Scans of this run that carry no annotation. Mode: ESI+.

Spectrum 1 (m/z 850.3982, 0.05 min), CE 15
        mass    Intensity
    745.9003           73
    777.8633          100
    782.2553           71
    785.8851           70
    795.2111           97
    804.5453           75
    815.9716           57
    829.1643           94
    832.2286           95
    848.0057           62

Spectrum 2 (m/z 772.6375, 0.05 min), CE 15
        mass    Intensity
    563.6920           49
    625.6432           75
    666.3199           98
    685.8361           52
    695.6304           92
    698.5392           95
    720.2117           70
    723.7010           68
    749.6596          100
    756.1624           60

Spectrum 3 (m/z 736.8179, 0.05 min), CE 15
        mass    Intensity
    520.3693           50
    534.7969           51
    575.9940           42
    598.5764           40
    599.7883           36
    600.0645           35
    614.4478           51
    690.0040           42
    698.6199          100
    733.2747           31

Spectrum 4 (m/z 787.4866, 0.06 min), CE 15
        mass    Intensity
    705.3616           54
    715.2627           69
    722.1707           85
    729.5057           40
    740.5740           74
    748.7245           42
    757.6467           47
    758.9803           45
    761.2376          100
    778.2171           52

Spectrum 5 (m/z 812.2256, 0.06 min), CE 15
        mass    Intensity
    718.9603           72
    719.0472           58
    722.0008           81
    722.4761          100
    725.4827           67
    734.3060           53
    771.2803           97
    776.1962          100
    782.4608           82
    805.7366           59

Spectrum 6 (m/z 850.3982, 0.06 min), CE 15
        mass    Intensity
    663.7947           87
    736.3759           49
    747.8246           49
    762.3121           67
    769.1613           98
    774.0764           73
    775.6570           59
    779.9254          100
    805.9723           49
    848.1350           70

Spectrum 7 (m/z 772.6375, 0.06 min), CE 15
        mass    Intensity
    613.2567           81
    639.2714           86
    647.8500           76
    675.9351           54
    708.0275           61
    710.3826           67
    724.3783           97
    753.3930           56
    769.2493           66
    770.7485          100

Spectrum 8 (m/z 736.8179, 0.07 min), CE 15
        mass    Intensity
    563.7115           82
    588.8912           34
    640.2314           31
    666.6979           44
    667.1559           28
    700.6846          100
    703.7886           63
    705.8458           45
    709.8384           62
    722.5372           57

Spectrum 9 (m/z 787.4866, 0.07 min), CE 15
        mass    Intensity
    610.7347           54
    635.8592           68
    702.9542           65
    705.5700           83
    709.6758           59
    713.1299          100
    714.9603           94
    742.3478           54
    743.3782           99
    777.5446           66

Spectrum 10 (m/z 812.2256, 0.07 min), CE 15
        mass    Intensity
    689.3268           76
    723.3856           63
    732.9741           76
    746.5341          100
    749.6548           81
    759.0260           79
    777.2722           79
    779.5883           63
    786.1945           64
    791.6351           82

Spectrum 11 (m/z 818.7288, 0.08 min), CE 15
        mass    Intensity
    683.4788           48
    710.5466           66
    727.6531           60
    740.9547           67
    753.3818           53
    760.8576           56
    780.7554           44
    782.8065           47
    797.8382          100
    805.4077           47

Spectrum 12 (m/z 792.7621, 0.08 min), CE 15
        mass    Intensity
    549.3153           47
    644.2353           66
    665.1396           64
    686.1282           47
    687.0215           42
    715.6384           51
    717.0074           50
    721.5900           53
    728.4543          100
    787.3243           48

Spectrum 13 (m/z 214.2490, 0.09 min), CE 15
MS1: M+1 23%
        mass    Intensity
     96.1151           12
    148.8120           27
    158.9761           28
    170.0706            6
    201.0872            5
    214.2507          100

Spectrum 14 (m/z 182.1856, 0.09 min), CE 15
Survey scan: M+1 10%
        mass    Intensity
     98.9683          100
    100.9549           23
    114.0747           45
    122.9995           54
    131.0639           57
    182.1870           72

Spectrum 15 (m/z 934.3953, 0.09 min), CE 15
        mass    Intensity
    689.4933           73
    805.6805           66
    819.3665           39
    838.2386           89
    846.8176           58
    849.3195          100
    864.9574           44
    899.9456           39
    915.3129           42
    929.4444           47

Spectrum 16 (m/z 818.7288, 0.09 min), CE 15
        mass    Intensity
    653.9836           78
    711.3689           76
    732.0714          100
    736.8533           66
    757.2114           69
    759.9415           98
    761.3748           96
    781.7727           73
    789.4470           78
    797.8296           71

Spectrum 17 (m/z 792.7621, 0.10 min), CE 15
        mass    Intensity
    587.4388           74
    638.0535           71
    691.3748           64
    709.3606           84
    723.7084           67
    729.7404          100
    731.1135           80
    732.4802           82
    762.0566           57
    769.2248           59

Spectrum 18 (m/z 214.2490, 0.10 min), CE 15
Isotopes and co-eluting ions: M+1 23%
        mass    Intensity
    121.0208            7
    143.0783            4
    145.0452            5
    151.1167            6
    187.2145           12
    188.1106            6
    214.2498          100

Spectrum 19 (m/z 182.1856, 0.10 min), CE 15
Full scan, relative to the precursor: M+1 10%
        mass    Intensity
     99.9725           23
    141.9650           17
    166.0900           33
    180.0536           24
    182.1862          100

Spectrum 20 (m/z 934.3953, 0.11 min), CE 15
        mass    Intensity
    753.6382           58
    788.2430           97
    792.2110           50
    826.8851           66
    851.7704           58
    856.2336           61
    868.0609           79
    873.9018           74
    893.4558          100
    923.0912           53

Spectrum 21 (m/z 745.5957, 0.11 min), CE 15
        mass    Intensity
    641.0662           86
    651.2099           82
    687.3905           87
    688.4308           93
    705.1168           76
    705.7285           75
    713.0145          100
    721.5931           73
    733.2639           88
    736.7957           93

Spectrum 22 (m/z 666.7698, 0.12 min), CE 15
        mass    Intensity
    392.2904           86
    461.2600           45
    501.0312           46
    515.1695           68
    546.8249          100
    594.3458          100
    621.1924           88
    630.6611           71
    637.4686           65
    647.8745           49

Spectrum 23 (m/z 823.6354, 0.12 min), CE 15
        mass    Intensity
    715.5596           61
    731.4012           65
    743.9591           54
    753.9945           64
    785.9114           73
    788.1685           48
    794.0035           57
    802.3077           59
    813.5240           79
    815.1448          100

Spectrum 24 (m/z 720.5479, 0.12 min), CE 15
        mass    Intensity
    503.4227           31
    591.4399           32
    625.7603           48
    629.5506           73
    643.6908           49
    650.1315           76
    657.1076           65
    658.3156          100
    705.9315           31
    715.7916           83

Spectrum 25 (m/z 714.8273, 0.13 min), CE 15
        mass    Intensity
    559.5470           37
    579.2964           65
    580.4976           58
    595.7002           35
    610.5962           61
    640.8420           39
    649.8036           47
    671.1864           60
    671.4570          100
    674.6741           59

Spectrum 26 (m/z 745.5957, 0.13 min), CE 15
        mass    Intensity
    555.5024           51
    579.5665           64
    597.5960           79
    600.6099           70
    634.8622           67
    653.5626           55
    656.6724           72
    665.3917           73
    668.1390          100
    694.3745           74

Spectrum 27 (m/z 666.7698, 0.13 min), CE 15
        mass    Intensity
    482.1271           55
    491.1412           52
    536.7903           57
    594.2966           68
    595.4086           75
    598.2166           55
    600.0566           43
    609.9858           42
    624.1714           48
    633.5278          100

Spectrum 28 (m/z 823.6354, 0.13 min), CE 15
        mass    Intensity
    667.0765           74
    715.5107           86
    727.4017          100
    728.1602           87
    728.7762           67
    730.6106           96
    736.4581           68
    758.0212           65
    763.4990           70
    799.3677           57

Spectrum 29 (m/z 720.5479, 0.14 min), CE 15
        mass    Intensity
    532.4158           40
    565.7214          100
    629.3408           83
    644.6503           55
    655.9456           38
    660.6143           93
    667.2342           69
    674.5482           81
    675.2136           66
    702.5846           46

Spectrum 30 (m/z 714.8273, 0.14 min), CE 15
        mass    Intensity
    480.5309           84
    530.3837           35
    563.9855           36
    583.1373          100
    589.4382           78
    598.6593           54
    610.3642           80
    631.0234           37
    633.4743           44
    698.5219           48

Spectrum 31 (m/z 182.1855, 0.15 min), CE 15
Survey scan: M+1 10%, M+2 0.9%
        mass    Intensity
     53.9738           23
     63.0214           30
     65.9526           30
     77.0074          100
     85.9371           31
     91.9938           30
    102.8604           25
    110.9447           30
    165.9634           26
    182.1834           42

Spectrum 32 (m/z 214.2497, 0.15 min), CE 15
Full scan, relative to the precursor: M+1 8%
        mass    Intensity
    109.0682           10
    121.0689            6
    129.0403            9
    130.0339            7
    133.0974            7
    134.0295            9
    140.9594           41
    214.2493          100

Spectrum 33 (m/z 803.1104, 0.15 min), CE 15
        mass    Intensity
    659.3423           64
    679.5695           55
    731.9604           77
    735.2469           67
    739.5580           78
    752.8693           89
    767.4609           63
    778.1364          100
    779.7526           79
    787.5741           71

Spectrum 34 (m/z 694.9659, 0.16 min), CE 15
        mass    Intensity
    505.1713           58
    567.1359           60
    579.8823           49
    608.8745           54
    624.1499           47
    624.3737           75
    625.1021          100
    635.5814           53
    648.4767           90
    665.1587           57

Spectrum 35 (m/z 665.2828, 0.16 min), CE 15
        mass    Intensity
    455.1842           94
    527.7740           57
    538.5632           32
    538.6868           44
    543.6124           77
    558.0546           42
    614.4044          100
    637.6863           72
    638.2834           70
    644.1481           73

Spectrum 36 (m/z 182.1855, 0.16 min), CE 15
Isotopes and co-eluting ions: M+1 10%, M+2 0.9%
        mass    Intensity
    100.1088           76
    111.0817           48
    165.8840           28
    182.1862          100

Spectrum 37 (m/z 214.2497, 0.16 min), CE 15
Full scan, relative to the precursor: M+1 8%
        mass    Intensity
     81.0391           15
    101.0083            9
    111.0369           26
    149.0915           10
    151.9722           14
    155.0597           61
    200.1276            9
    214.2506          100

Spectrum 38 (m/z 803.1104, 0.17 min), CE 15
        mass    Intensity
    632.2667           79
    647.9341           51
    703.4455           49
    713.1337           59
    728.6300           48
    733.7032           47
    736.8557          100
    741.4963           64
    747.2152           53
    762.5408           86

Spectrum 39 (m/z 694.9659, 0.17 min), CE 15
        mass    Intensity
    518.7146           38
    550.2284           41
    580.8486           69
    584.9245           49
    590.6111           36
    606.8427           36
    622.4055           67
    670.3704          100
    671.8813           83
    672.1443           47

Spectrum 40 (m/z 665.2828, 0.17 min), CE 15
        mass    Intensity
    437.6686           42
    465.1361           31
    482.0406           63
    500.8309           58
    521.7706          100
    540.5698           30
    540.9183           27
    541.2316           54
    581.8051           32
    584.0901           54

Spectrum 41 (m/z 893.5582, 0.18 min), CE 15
        mass    Intensity
    754.3174           63
    785.3307           68
    800.3922          100
    818.5029           82
    834.6303           68
    843.6583           70
    847.0631           59
    861.1244           74
    888.3393           66
    889.7029           75

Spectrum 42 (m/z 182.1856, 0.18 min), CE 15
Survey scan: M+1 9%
        mass    Intensity
     57.0109          100
    100.1066           44
    165.1027           46
    182.1836           91
    182.1889           75

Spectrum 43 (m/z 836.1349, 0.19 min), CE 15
        mass    Intensity
    711.5513           68
    717.1512          100
    721.0797           59
    732.9373           70
    766.2656           65
    773.9099           78
    781.1832           63
    795.1810           47
    805.6249           51
    808.4528           64

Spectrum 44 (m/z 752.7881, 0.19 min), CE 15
        mass    Intensity
    616.6279           91
    646.3498           93
    656.8918           99
    663.8820           67
    675.6754           87
    677.8654          100
    678.0039           96
    678.4550           44
    698.3718           65
    731.7542           60

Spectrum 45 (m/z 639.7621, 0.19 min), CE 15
        mass    Intensity
    328.8837           22
    460.1987           36
    465.4376           51
    483.7943           31
    515.3364           32
    521.0792           35
    531.6185          100
    531.9819           24
    535.3328           58
    537.0539           24

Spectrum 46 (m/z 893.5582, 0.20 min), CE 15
        mass    Intensity
    743.5332           49
    780.1544           57
    785.1198           51
    785.5267           53
    785.7289          100
    790.3371           69
    794.4898           60
    800.5889           40
    866.0620           54
    874.6292           65

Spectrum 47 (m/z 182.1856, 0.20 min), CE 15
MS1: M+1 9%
        mass    Intensity
     98.9654           22
    102.9887           21
    110.9481           33
    120.9487           31
    122.9618           19
    145.0025          100
    165.1281           35

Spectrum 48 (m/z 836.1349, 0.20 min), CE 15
        mass    Intensity
    634.8447           46
    695.5363           56
    727.2745           95
    737.0183           51
    759.3662           70
    763.2521           82
    764.8458           49
    776.8571           47
    787.3368          100
    820.9401           75

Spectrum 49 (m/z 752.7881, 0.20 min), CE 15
        mass    Intensity
    372.1740           38
    632.5521           53
    649.7319           59
    652.8513           54
    666.8356          100
    674.5515           47
    679.2933           50
    683.2479           94
    713.0864           35
    721.1372           34

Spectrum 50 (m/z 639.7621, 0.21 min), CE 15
        mass    Intensity
    419.1770           43
    542.3899           45
    556.4299          100
    572.1439           49
    573.0006           66
    580.5423           54
    583.4142           45
    596.9181           44
    603.5370           51
    625.2771           51

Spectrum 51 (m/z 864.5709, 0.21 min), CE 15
        mass    Intensity
    745.7362          100
    777.3434           57
    799.3989           70
    805.0914           57
    808.3445           85
    829.4641           87
    831.1199           64
    835.2054           82
    835.2980           71
    858.5915           68

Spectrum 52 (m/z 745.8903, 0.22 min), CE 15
        mass    Intensity
    541.1116           86
    651.2178           63
    651.8910           56
    656.0656           61
    671.6887           53
    682.9571          100
    702.3340           54
    706.1513           78
    712.1189           94
    740.4513           74

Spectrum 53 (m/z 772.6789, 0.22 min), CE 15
        mass    Intensity
    547.4722          100
    624.3596           53
    660.4934           76
    679.9741           77
    690.9025           95
    692.7642           86
    697.0556           91
    710.7632           55
    711.1513           85
    712.5352           69

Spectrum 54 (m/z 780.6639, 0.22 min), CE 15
        mass    Intensity
    624.2739          100
    624.3150           52
    663.1538           47
    678.8202           40
    692.1309           41
    705.1870           54
    712.2942           42
    742.0297           39
    742.6989           38
    758.2371           52

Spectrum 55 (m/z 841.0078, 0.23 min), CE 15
        mass    Intensity
    661.1509           36
    749.6576           62
    760.1061           56
    768.6841           41
    776.2949          100
    796.3419           68
    809.6688           55
    814.4233           98
    818.6432           41
    820.4014           77

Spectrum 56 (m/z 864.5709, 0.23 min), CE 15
        mass    Intensity
    642.4515           40
    765.1685           47
    774.0206           85
    774.7818           53
    784.4857           37
    789.4464          100
    798.8951           64
    823.1514           87
    830.5451           59
    847.4630           66

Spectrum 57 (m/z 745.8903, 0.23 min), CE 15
        mass    Intensity
    586.8936           29
    603.9978           32
    613.7839           34
    620.3787           39
    639.6056           31
    642.3408           42
    646.3718           29
    679.3530           60
    690.6989           32
    691.5147          100

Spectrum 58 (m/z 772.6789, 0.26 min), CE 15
        mass    Intensity
    564.9733           44
    585.5371           59
    594.7454           70
    608.6044           40
    621.9199           71
    625.4776           74
    647.0635           74
    697.1176          100
    702.7625           44
    722.2424           53

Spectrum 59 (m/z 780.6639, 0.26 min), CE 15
        mass    Intensity
    589.6259           48
    618.9666           46
    643.9130          100
    672.5012           44
    703.6052           79
    713.1868           50
    720.0948           65
    765.4771           59
    769.9523           95
    771.6210           54

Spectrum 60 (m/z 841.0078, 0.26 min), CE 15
        mass    Intensity
    554.7830           44
    700.6134           64
    712.4243           36
    750.9335          100
    775.7855           49
    783.4194           46
    795.7657           78
    815.5728           51
    819.1617           73
    834.3469           41

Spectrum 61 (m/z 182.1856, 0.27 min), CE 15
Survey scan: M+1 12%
        mass    Intensity
     54.9892           26
     66.0510           19
     78.0172           15
    108.9291           17
    116.9794           50
    122.9311           17
    126.9203           37
    176.8068           14
    179.1060           20
    182.1855          100

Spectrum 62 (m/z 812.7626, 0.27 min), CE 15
        mass    Intensity
    657.5857           72
    696.5109           49
    721.7791           53
    726.3600           61
    727.0333          100
    733.4537           92
    734.6553           89
    753.7835           56
    765.7178           42
    788.5460           57

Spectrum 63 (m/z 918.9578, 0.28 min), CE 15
        mass    Intensity
    759.0190           66
    776.9247           72
    809.5939           68
    810.3794           81
    818.0053           69
    818.7363          100
    822.1552           64
    884.8197           63
    889.5670           75
    901.7277           83

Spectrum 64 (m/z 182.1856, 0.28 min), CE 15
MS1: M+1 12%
        mass    Intensity
     98.9531            9
    101.0096           28
    149.0509           33
    158.0890           10
    182.1846          100

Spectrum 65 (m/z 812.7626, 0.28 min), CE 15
        mass    Intensity
    666.3304           97
    682.6685           67
    691.9384           85
    697.5197           78
    704.3519           96
    706.1644           91
    724.1973           67
    725.2908          100
    726.4133           78
    782.4058           91

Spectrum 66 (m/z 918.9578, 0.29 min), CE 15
        mass    Intensity
    672.7476           94
    775.3503           81
    799.7076           57
    806.3202           77
    818.5181           56
    825.2052           63
    845.2567           53
    864.5374          100
    870.9780           81
    897.6408           50

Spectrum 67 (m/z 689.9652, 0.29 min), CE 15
        mass    Intensity
    307.9281           34
    575.8155           32
    590.5543           38
    599.1298           38
    607.0742           53
    607.1764           34
    613.6124           36
    613.9081           74
    636.7669          100
    638.5871           70

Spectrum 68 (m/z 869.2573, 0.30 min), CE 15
        mass    Intensity
    694.0959           51
    695.9996           52
    760.2184           56
    780.7773           78
    796.8144          100
    807.8679           52
    838.6743           57
    839.2466           63
    841.7568           56
    850.7775           71

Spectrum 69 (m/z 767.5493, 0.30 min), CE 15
        mass    Intensity
    618.9528           65
    652.4633           74
    653.7341           65
    664.8423           69
    674.0494           89
    679.7624           57
    694.6596          100
    705.2803           69
    726.0613           75
    734.5072           98

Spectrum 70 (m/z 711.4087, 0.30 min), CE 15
        mass    Intensity
    517.5350           32
    573.0262           32
    581.2197          100
    584.9764           37
    593.0143           91
    604.3621           34
    621.7031           33
    621.9145           34
    671.8350           27
    680.4150           40

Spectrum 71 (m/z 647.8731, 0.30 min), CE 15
        mass    Intensity
    409.8823           73
    416.2926           36
    431.9905           44
    457.1973           39
    492.9249           62
    497.4024          100
    508.0383           53
    542.9075           46
    543.2259           61
    548.6722           64

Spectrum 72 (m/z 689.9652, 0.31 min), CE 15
        mass    Intensity
    459.5389           75
    499.2125           50
    562.1680           72
    611.6692           49
    620.4382           52
    628.0535           40
    629.1563           44
    641.5916           59
    660.6212           53
    687.0491          100

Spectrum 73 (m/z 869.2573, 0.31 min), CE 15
        mass    Intensity
    761.7312           44
    763.8690          100
    782.8356           43
    794.8063           65
    795.4852           46
    795.5131           48
    797.4142           85
    837.9713           68
    859.2791           73
    866.9590           59

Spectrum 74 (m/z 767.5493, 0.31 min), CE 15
        mass    Intensity
    582.5870           48
    647.7907           78
    659.2355           64
    660.0270           61
    662.3989           60
    701.9983           47
    706.2901           62
    709.2117          100
    718.9544           49
    739.7196           73

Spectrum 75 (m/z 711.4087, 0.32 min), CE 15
        mass    Intensity
    512.8963           46
    515.6572           38
    574.0492           33
    574.6372           51
    599.2850           61
    603.9617           35
    639.5734           33
    644.4086          100
    662.3367           49
    683.5486           50

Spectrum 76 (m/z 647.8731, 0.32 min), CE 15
        mass    Intensity
    443.7964           53
    458.8500           50
    473.9112           67
    494.4846           46
    514.8909           49
    520.3969           67
    526.9537          100
    531.1318           59
    597.9589           57
    641.5182           82

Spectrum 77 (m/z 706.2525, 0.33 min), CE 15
        mass    Intensity
    549.4740           39
    598.1082           37
    611.5794           45
    619.3607           95
    640.5885          100
    642.3599           68
    649.7399           44
    658.4219           67
    680.6826           63
    703.5614           54

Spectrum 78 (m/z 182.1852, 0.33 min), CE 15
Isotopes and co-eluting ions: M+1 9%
        mass    Intensity
     99.9645           20
    101.0105           22
    102.9876           16
    121.0674           11
    123.0814            9
    124.0804           25
    137.0026           21
    155.0547           72
    182.1848          100

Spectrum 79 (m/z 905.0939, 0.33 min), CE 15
        mass    Intensity
    730.8922           92
    773.7298          100
    785.3273           65
    844.2817           81
    850.3577           85
    850.6609           61
    868.8963           66
    875.7277           69
    891.8092           66
    901.6407           62

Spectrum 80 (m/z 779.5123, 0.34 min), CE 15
        mass    Intensity
    581.4833           73
    608.1810           96
    615.8120           65
    643.5488          100
    661.3323           77
    701.7838           69
    706.2957           57
    710.1378           64
    746.8051           64
    756.0477           53

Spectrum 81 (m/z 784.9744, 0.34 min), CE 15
        mass    Intensity
    660.4089           54
    662.6015           48
    693.0103           52
    698.4338           43
    703.1963          100
    706.1854           76
    722.8362           63
    738.8118           67
    766.6987           43
    783.3413           95

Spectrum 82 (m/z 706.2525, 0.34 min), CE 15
        mass    Intensity
    566.5475           47
    576.2594           40
    579.6008           45
    582.4930           40
    604.0533           45
    625.9277           51
    628.3909           79
    642.8058           48
    652.7782          100
    661.4709           56

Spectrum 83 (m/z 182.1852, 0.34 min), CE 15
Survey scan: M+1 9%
        mass    Intensity
     98.9661           53
    100.1039           12
    101.0096           10
    112.0697           41
    122.9518           24
    127.0487           47
    169.0927           48
    182.1821          100

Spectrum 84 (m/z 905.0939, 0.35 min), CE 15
        mass    Intensity
    692.3685           37
    747.4311           61
    802.3027           84
    807.0028           66
    825.2103           55
    832.2311           44
    837.5038           35
    845.1709           49
    877.1365           34
    899.9183          100

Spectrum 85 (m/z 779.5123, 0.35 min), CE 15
        mass    Intensity
    661.2565           32
    663.4287           34
    666.4671           43
    673.1758           33
    681.6597           45
    692.0826           31
    708.4700          100
    744.5439           70
    766.8017           31
    769.6672           32

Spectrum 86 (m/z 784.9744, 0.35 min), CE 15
        mass    Intensity
    669.1080           65
    703.8580           94
    711.6332           55
    713.0403           67
    732.6362           51
    737.9838          100
    741.2922           58
    759.3326           52
    760.7995           83
    765.2972           76

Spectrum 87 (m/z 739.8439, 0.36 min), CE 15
        mass    Intensity
    558.6978           52
    586.0557           68
    657.8389           82
    669.0049           98
    673.0515           77
    690.4914           91
    696.6659           90
    711.0591           73
    729.1913           64
    736.4896          100

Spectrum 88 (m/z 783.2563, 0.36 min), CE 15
        mass    Intensity
    633.7361           53
    637.0997           54
    681.5836           87
    696.0762          100
    697.6329           64
    711.4396           76
    722.1962           78
    724.1646           72
    726.5798           65
    731.2917           77

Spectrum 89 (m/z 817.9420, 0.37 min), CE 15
        mass    Intensity
    705.8827           70
    725.5071           76
    728.9108          100
    731.7728           62
    736.7006           94
    751.6293           68
    754.3829           55
    756.5429           55
    793.0680           84
    794.0096           87

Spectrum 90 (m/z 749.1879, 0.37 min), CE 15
        mass    Intensity
    470.6990           40
    535.1305           49
    595.2858           45
    649.6905           36
    656.5811           69
    669.7435          100
    673.6533           71
    698.0596           97
    705.5953           75
    706.0958           71

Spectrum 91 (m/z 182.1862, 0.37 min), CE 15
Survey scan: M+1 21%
        mass    Intensity
     82.9888           25
     83.0784           35
     98.9692           43
    107.0764           11
    156.0888           37
    182.1882          100

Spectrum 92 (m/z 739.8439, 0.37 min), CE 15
        mass    Intensity
    623.7975           75
    646.9827           57
    655.8562           43
    656.1693           38
    660.6593           37
    663.8171           37
    668.9193           38
    692.0800          100
    729.4731           46
    734.8114           37

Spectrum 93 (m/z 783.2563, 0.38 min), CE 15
        mass    Intensity
    603.5435           42
    654.3270           47
    682.5876           55
    683.6880           39
    706.2075           61
    715.6190           55
    721.4832           50
    726.4376          100
    728.7706           65
    765.4282           51

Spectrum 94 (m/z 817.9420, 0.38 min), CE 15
        mass    Intensity
    605.0026           63
    625.7961           85
    637.5621           70
    685.2718           69
    724.1792           62
    735.9692           62
    754.4681           59
    761.3339          100
    782.3352           60
    793.2789           70

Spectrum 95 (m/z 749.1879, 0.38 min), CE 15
        mass    Intensity
    553.8583           57
    556.6924           30
    621.0649           48
    622.5904           32
    641.1406           45
    664.8364          100
    669.7089           52
    675.8892           51
    710.7571           42
    714.6270           35

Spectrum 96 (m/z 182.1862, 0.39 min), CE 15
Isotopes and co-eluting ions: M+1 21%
        mass    Intensity
     96.9374           97
     99.9737           76
    103.1085           55
    120.9481           48
    164.0624          100
    171.0706           67
    182.1899           48

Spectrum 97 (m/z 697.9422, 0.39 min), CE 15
        mass    Intensity
    595.1179           77
    596.6507           69
    605.3221           51
    611.2530           27
    613.1294           42
    621.8491           42
    625.4572          100
    626.3486           34
    630.5301           27
    656.3350           73

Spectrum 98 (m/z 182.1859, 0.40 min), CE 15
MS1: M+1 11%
        mass    Intensity
     84.0505           43
     96.0631           81
    141.0554           95
    145.1014          100
    154.9018           36
    182.1858           26

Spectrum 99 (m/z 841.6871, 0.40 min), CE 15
        mass    Intensity
    681.6041           75
    724.7360           43
    728.7489           51
    763.1841           45
    802.8046           50
    808.6777           49
    823.1082           44
    824.4696           49
    829.5808          100
    829.8381           42

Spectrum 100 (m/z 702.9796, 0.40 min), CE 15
        mass    Intensity
    440.9922           47
    499.5037           55
    535.5097           88
    562.9935           53
    575.1577           42
    588.0434           47
    602.5054          100
    643.7761           92
    658.4691           43
    698.6141           39

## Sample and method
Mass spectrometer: Waters SYNAPT G2-S
